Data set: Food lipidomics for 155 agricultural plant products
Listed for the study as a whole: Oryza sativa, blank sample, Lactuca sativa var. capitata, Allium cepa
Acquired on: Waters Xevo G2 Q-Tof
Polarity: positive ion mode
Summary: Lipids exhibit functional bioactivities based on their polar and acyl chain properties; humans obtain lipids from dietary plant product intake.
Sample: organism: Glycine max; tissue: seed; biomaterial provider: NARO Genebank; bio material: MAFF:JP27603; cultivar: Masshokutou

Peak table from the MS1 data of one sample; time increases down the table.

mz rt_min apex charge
945.7811 6.17 8.7e3 1
976.8100 6.17 8.4e3 1
830.6743 6.17 7.0e3 -
861.6496 6.17 4.4e3 -
869.7166 6.17 4.4e3 -
925.6857 6.17 2.7e3 -
997.7911 6.20 1.8e4 1
981.7680 6.20 7.6e3 1
828.6481 6.20 6.2e3 -
953.7438 6.20 5.2e3 -
988.8174 6.20 2.4e3 -
930.7717 6.23 2.9e5 1
818.6834 6.23 4.8e4 1
971.7957 6.23 1.0e4 1
935.7319 6.23 6.6e3 -
937.7397 6.23 4.9e3 -
896.7357 6.23 3.0e3 -
1002.7911 6.23 3.0e3 -
964.7972 6.23 2.7e3 -
830.6847 6.27 3.0e4 1
878.7401 6.27 1.3e4 1
935.7227 6.27 8.4e3 -
895.7359 6.27 3.3e3 -
907.7225 6.31 3.4e4 -
1023.8055 6.31 9.9e3 1
1006.7812 6.31 3.5e3 -
947.7566 6.31 3.4e3 -
844.7020 6.34 9.7e3 1
871.5690 6.34 9.5e3 1
846.7134 6.34 5.2e3 1
924.7696 6.34 2.6e3 -
910.7472 6.38 2.8e5 1
884.7326 6.38 2.8e4 1
875.7105 6.38 1.6e4 1
951.7735 6.38 1.1e4 -
915.7084 6.38 7.6e3 1
932.6793 6.38 2.9e3 -
980.7933 6.38 2.4e3 -
832.7001 6.41 1.2e5 1
880.7583 6.41 2.9e4 1
952.7886 6.41 9.6e3 -
872.7284 6.41 8.8e3 1
835.7116 6.41 4.3e3 -
397.3846 6.41 4.2e3 -
837.6581 6.41 4.0e3 -
910.6329 6.41 3.6e3 -
938.7731 6.41 3.1e3 1
925.7666 6.41 2.6e3 -
872.7347 6.44 6.5e3 1
947.8061 6.44 2.7e3 -
931.6571 6.44 2.5e3 -
906.7714 6.48 8.2e4 1
978.8289 6.48 3.4e3 -
279.1607 6.48 3.2e3 -
871.7404 6.48 2.4e3 -
858.7169 6.51 2.9e4 1
982.7804 6.51 6.4e3 1
955.7514 6.51 5.4e3 -
999.8019 6.51 5.2e3 1
981.7737 6.51 3.8e3 -
936.7385 6.51 3.4e3 -
948.7960 6.51 2.7e3 -
932.7896 6.55 8.6e4 1
937.7515 6.55 6.0e3 -
956.7804 6.55 3.6e3 -
939.7602 6.55 3.4e3 -
973.8133 6.55 3.3e3 1
949.7633 6.58 1.3e4 -
891.7093 6.58 4.3e3 1
922.7523 6.58 2.7e3 1
908.7343 6.61 2.7e5 1
950.7658 6.61 1.3e4 1
851.7076 6.61 5.4e3 1
912.7650 6.64 4.8e5 1
886.7485 6.64 9.7e4 1
877.7275 6.64 3.0e4 1
954.7959 6.64 1.3e4 -
933.6942 6.64 4.2e3 1
917.7215 6.68 1.1e4 1
927.7782 6.68 7.6e3 -
912.6373 6.68 4.1e3 -
940.7947 6.68 3.1e3 1
874.7437 6.71 4.0e3 1
926.7744 6.71 4.0e3 -
846.7157 6.75 6.0e3 -
941.7855 6.75 3.0e3 1
919.7354 6.80 9.1e3 -
935.7082 6.80 3.6e3 -
897.7572 6.80 3.2e3 -
909.7895 6.83 8.4e3 -
893.7186 6.83 7.7e3 1
897.7424 6.83 2.7e3 -
884.7329 6.86 7.4e4 1
925.7632 6.86 5.3e3 -
888.7643 6.89 2.4e5 1
860.7343 6.89 2.0e4 1
853.7276 6.89 2.0e4 1
862.7484 6.89 1.4e4 1
929.7904 6.89 7.7e3 -
924.7655 6.89 3.0e3 -
910.7486 6.92 6.3e5 1
951.7752 6.92 3.2e4 1
934.8039 6.92 1.6e4 1
853.7233 6.92 1.4e4 1
931.6796 6.92 3.8e3 -
958.8062 6.92 3.8e3 -
914.7792 6.96 3.2e5 1
879.7401 6.96 2.4e4 1
956.8085 6.96 9.9e3 -
939.7656 6.96 3.0e3 -
902.7795 6.96 3.0e3 1
920.7368 7.00 4.7e3 -
898.7502 7.00 3.7e3 1
896.7495 7.03 3.9e3 -
981.7755 7.05 3.0e3 1
960.8163 7.08 5.0e3 1
958.8197 7.08 4.9e3 -
922.7530 7.08 4.0e3 -
869.7193 7.08 3.9e3 1
937.7277 7.08 2.8e3 -
864.7608 7.10 5.0e4 1
829.7256 7.10 4.8e3 1
905.7880 7.10 3.7e3 1
927.7740 7.13 1.8e4 1
895.7337 7.13 5.5e3 1
907.6784 7.13 2.7e3 -
886.7458 7.16 3.1e5 1
890.7770 7.16 1.3e5 1
855.7395 7.16 9.3e3 1
893.7888 7.16 6.0e3 -
932.7969 7.16 5.7e3 -
912.7620 7.21 8.5e5 1
953.7889 7.21 3.9e4 1
940.7892 7.21 5.9e3 -
933.6895 7.21 5.1e3 -
912.5475 7.23 3.7e3 -
867.7790 7.26 4.2e3 1
923.7620 7.26 2.8e3 -
917.7968 7.29 9.4e4 -
881.7572 7.29 1.1e4 1
921.7483 7.29 6.8e3 -
766.6487 7.29 3.7e3 -
892.7923 7.35 5.9e4 1
900.7638 7.35 5.0e3 -
940.8001 7.35 4.8e3 1
986.8290 7.35 3.6e3 1
933.8128 7.35 2.9e3 -
813.6509 7.35 2.8e3 -
815.6881 7.35 2.5e3 -
862.7472 7.38 3.5e4 1
904.7804 7.38 3.7e3 -
897.7463 7.38 3.1e3 1
918.8076 7.42 7.8e4 1
893.7248 7.42 2.3e4 1
944.8234 7.42 1.3e4 1
902.7957 7.42 2.9e3 -
960.8345 7.42 2.6e3 -
888.7627 7.45 4.2e5 1
929.7909 7.45 2.5e4 1
853.7084 7.45 3.7e3 -
879.7251 7.49 6.8e3 -
906.7177 7.49 3.7e3 -
989.8524 7.49 2.7e3 -
971.8467 7.49 2.6e3 -
914.7784 7.52 5.0e5 1
955.8042 7.52 2.8e4 1
840.7061 7.52 2.5e4 1
919.7243 7.52 9.4e3 1
935.7079 7.52 5.2e3 1
928.7909 7.52 4.6e3 -
866.7216 7.59 5.3e4 1
883.7719 7.59 4.2e3 -
923.7677 7.59 3.8e3 -
942.8087 7.61 1.3e4 1
940.7934 7.61 7.1e3 1
984.8337 7.61 2.4e3 -
816.7064 7.65 7.6e3 -
902.7788 7.65 5.7e3 1
905.7810 7.65 3.6e3 -
892.7369 7.69 3.6e6 1
933.7642 7.69 7.8e4 1
864.7635 7.69 3.7e4 1
894.6185 7.69 2.5e4 -
893.8814 7.69 1.9e4 -
893.0622 7.69 1.3e4 -
946.8387 7.69 9.4e3 1
981.6083 7.69 6.3e3 -
1022.8396 7.69 3.9e3 -
890.7780 7.72 1.6e5 1
892.6358 7.72 2.3e4 -
920.8178 7.72 2.2e4 1
897.6976 7.72 8.3e3 -
973.8577 7.72 6.0e3 -
932.8051 7.72 5.3e3 -
913.6686 7.72 4.4e3 -
880.7353 7.76 5.9e4 1
854.7210 7.76 3.8e4 1
931.8072 7.76 1.0e4 1
842.7204 7.79 1.7e5 1
922.7528 7.79 5.9e3 -
